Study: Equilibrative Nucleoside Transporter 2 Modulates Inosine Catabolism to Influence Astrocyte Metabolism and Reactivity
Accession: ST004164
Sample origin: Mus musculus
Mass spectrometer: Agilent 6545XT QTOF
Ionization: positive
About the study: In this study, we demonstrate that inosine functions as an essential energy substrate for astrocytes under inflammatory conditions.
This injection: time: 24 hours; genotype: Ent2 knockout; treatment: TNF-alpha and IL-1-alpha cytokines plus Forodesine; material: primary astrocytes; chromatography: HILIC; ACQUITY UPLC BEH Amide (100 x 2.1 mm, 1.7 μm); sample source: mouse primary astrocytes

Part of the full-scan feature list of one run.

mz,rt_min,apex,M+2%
952.299,8.09,8.5e2,-
857.772,8.09,4.8e2,-
714.811,8.10,9.6e2,-
1071.586,8.10,6.7e2,-
857.170,8.10,5.7e2,-
954.964,8.10,5.5e2,-
781.792,8.10,4.4e2,-
857.069,8.10,3.3e2,-
781.608,8.11,7.2e2,-
780.065,8.11,4.8e2,-
152.070,8.11,3.4e2,-
182.081,8.11,3.1e2,-
857.370,8.12,9.7e2,-
714.727,8.12,1.1e3,-
953.078,8.12,9.1e2,-
1071.460,8.12,5.9e2,-
952.187,8.12,4.5e2,-
714.477,8.13,9.5e2,-
1071.334,8.13,6.9e2,-
955.187,8.13,6.1e2,-
108.080,8.13,3.2e2,-
910.162,8.14,4.7e2,-
195.122,8.15,3.5e2,-
955.299,8.16,5.0e2,-
819.245,8.16,4.3e2,-
819.147,8.16,3.7e2,-
859.668,8.16,3.4e2,-
123.055,8.16,3.1e2,-
128.126,8.16,2.9e2,-
909.941,8.17,6.3e2,-
909.829,8.17,5.1e2,-
909.718,8.18,3.7e2,-
952.967,8.19,8.7e2,-
910.281,8.19,3.8e2,-
107.086,8.19,3.8e2,-
315.239,8.22,6.2e2,-
251.982,8.22,3.5e2,-
910.052,8.22,6.2e2,-
156.961,8.22,3.9e2,-
143.154,8.22,3.5e2,-
953.189,8.23,4.4e2,-
165.054,8.23,3.1e2,-
116.071,8.23,3.1e2,-
421.328,8.23,2.8e2,-
122.096,8.24,3.3e2,-
182.081,8.27,3.3e2,-
210.196,8.27,2.3e2,-
125.071,8.27,3.4e2,-
123.055,8.29,3.0e2,-
128.070,8.32,3.8e2,-
112.076,8.32,3.0e2,-
175.119,8.32,2.9e2,-
714.642,8.33,5.8e2,-
182.081,8.33,3.0e2,-
901.746,8.34,9.4e2,-
155.070,8.34,3.6e2,-
138.951,8.34,3.4e2,-
901.837,8.35,1.0e3,-
827.100,8.36,5.2e2,-
994.417,8.36,2.9e2,-
992.020,8.37,7.1e2,-
902.201,8.37,6.6e2,-
991.919,8.37,6.3e2,-
763.402,8.37,6.2e2,-
200.094,8.37,4.1e2,-
992.321,8.37,6.4e2,-
709.087,8.37,5.5e2,-
826.768,8.38,8.5e2,-
992.221,8.38,8.0e2,-
661.815,8.38,5.0e2,-
901.655,8.38,3.9e2,-
99.099,8.38,3.7e2,-
112.076,8.38,3.2e2,-
992.120,8.39,7.8e2,-
661.682,8.39,5.2e2,-
826.684,8.39,4.4e2,-
992.421,8.39,4.1e2,-
902.020,8.40,1.2e3,-
125.071,8.40,3.1e2,-
85.065,8.40,3.0e2,-
994.320,8.40,2.9e2,-
763.248,8.41,6.3e2,-
991.819,8.41,6.3e2,-
902.109,8.42,9.7e2,-
901.928,8.42,9.7e2,-
708.875,8.42,5.0e2,-
708.946,8.42,4.1e2,-
107.086,8.42,3.8e2,-
708.803,8.43,4.9e2,-
903.930,8.43,3.7e2,-
902.382,8.44,3.7e2,-
119.087,8.44,3.1e2,-
113.108,8.45,3.4e2,-
152.070,8.46,3.5e2,-
235.060,8.46,3.2e2,-
1102.132,8.46,3.1e2,-
709.086,8.47,3.6e2,-
375.097,8.47,3.0e2,-
111.044,8.47,3.4e2,-
826.852,8.48,7.2e2,-
104.071,8.49,1.3e3,-
827.018,8.52,6.7e2,-
124.077,8.52,3.9e2,-
902.292,8.53,4.6e2,-
155.070,8.54,3.9e2,-
901.651,8.54,3.4e2,-
138.951,8.54,3.0e2,-
119.087,8.55,3.1e2,-
111.081,8.56,7.9e2,-
142.142,8.56,3.0e2,-
421.328,8.57,3.1e2,-
182.081,8.57,3.0e2,-
139.075,8.57,4.6e2,-
143.154,8.57,4.5e2,-
152.070,8.58,2.4e2,-
251.982,8.61,3.4e2,-
113.109,8.62,4.0e2,-
992.320,8.62,3.7e2,-
122.096,8.62,3.1e2,-
826.936,8.63,4.7e2,-
195.123,8.63,3.6e2,-
200.094,8.63,3.3e2,-
827.018,8.63,2.9e2,-
109.064,8.65,5.7e2,-
123.116,8.65,2.8e2,-
165.054,8.66,3.1e2,-
127.075,8.67,5.4e2,-
175.119,8.68,3.2e2,-
992.221,8.69,4.1e2,-
125.071,8.69,3.7e2,-
83.050,8.70,3.2e2,-
124.085,8.70,2.7e2,-
223.044,8.71,3.2e2,-
138.951,8.72,4.2e2,-
116.071,8.72,3.4e2,-
99.099,8.72,3.1e2,-
263.145,8.72,8.5e2,-
686.283,8.74,5.8e2,-
707.261,8.75,5.1e2,-
119.087,8.75,3.6e2,-
174.160,8.76,1.5e3,-
511.199,8.76,4.3e2,-
129.101,8.76,3.3e2,-
251.982,8.76,3.0e2,-
74.060,8.77,3.9e2,-
343.646,8.77,1.6e3,-
105.103,8.77,4.2e2,-
157.134,8.78,4.0e2,-
98.975,8.78,2.9e2,-
400.648,8.79,4.6e2,-
182.081,8.79,3.9e2,-
223.045,8.80,3.3e2,-
140.126,8.80,3.0e2,-
156.961,8.81,4.4e2,-
111.080,8.82,6.1e2,-
375.097,8.82,3.5e2,-
275.207,8.83,7.3e2,-
100.076,8.84,3.5e2,-
195.122,8.84,3.1e2,-
177.094,8.85,3.9e2,-
114.092,8.85,3.8e2,-
152.070,8.85,3.5e2,-
147.169,8.85,3.1e2,-
79.054,8.86,4.0e2,-
119.087,8.87,2.7e2,-
129.101,8.87,2.6e2,-
111.044,8.88,3.5e2,-
250.987,8.88,3.4e2,-
137.097,8.92,4.2e2,-
902.019,8.92,3.7e2,-
195.138,8.92,3.0e2,-
98.975,8.92,3.5e2,-
902.111,8.94,3.3e2,-
165.054,8.94,2.5e2,-
320.873,8.95,2.7e2,-
421.328,8.96,2.6e2,-
223.045,8.96,3.4e2,-
85.910,9.02,1.1e3,-
165.054,9.02,2.5e2,-
123.116,9.06,2.8e2,-
98.975,9.08,2.8e2,-
251.982,9.08,2.2e2,-
116.071,9.09,3.6e2,-
152.070,9.09,2.8e2,-
551.326,9.10,3.8e2,-
124.076,9.10,3.8e2,-
125.096,9.11,2.9e2,-
320.873,9.12,2.6e2,-
107.086,9.13,2.9e2,-
375.097,9.15,2.8e2,-
330.232,9.16,9.9e2,-
195.138,9.16,3.1e2,-
252.162,9.16,8.0e2,-
125.071,9.18,3.2e2,-
165.054,9.18,3.1e2,-
73.085,9.20,3.6e2,-
130.142,9.21,3.3e2,-
223.044,9.21,3.3e2,-
98.975,9.22,3.1e2,-
129.101,9.23,3.1e2,-
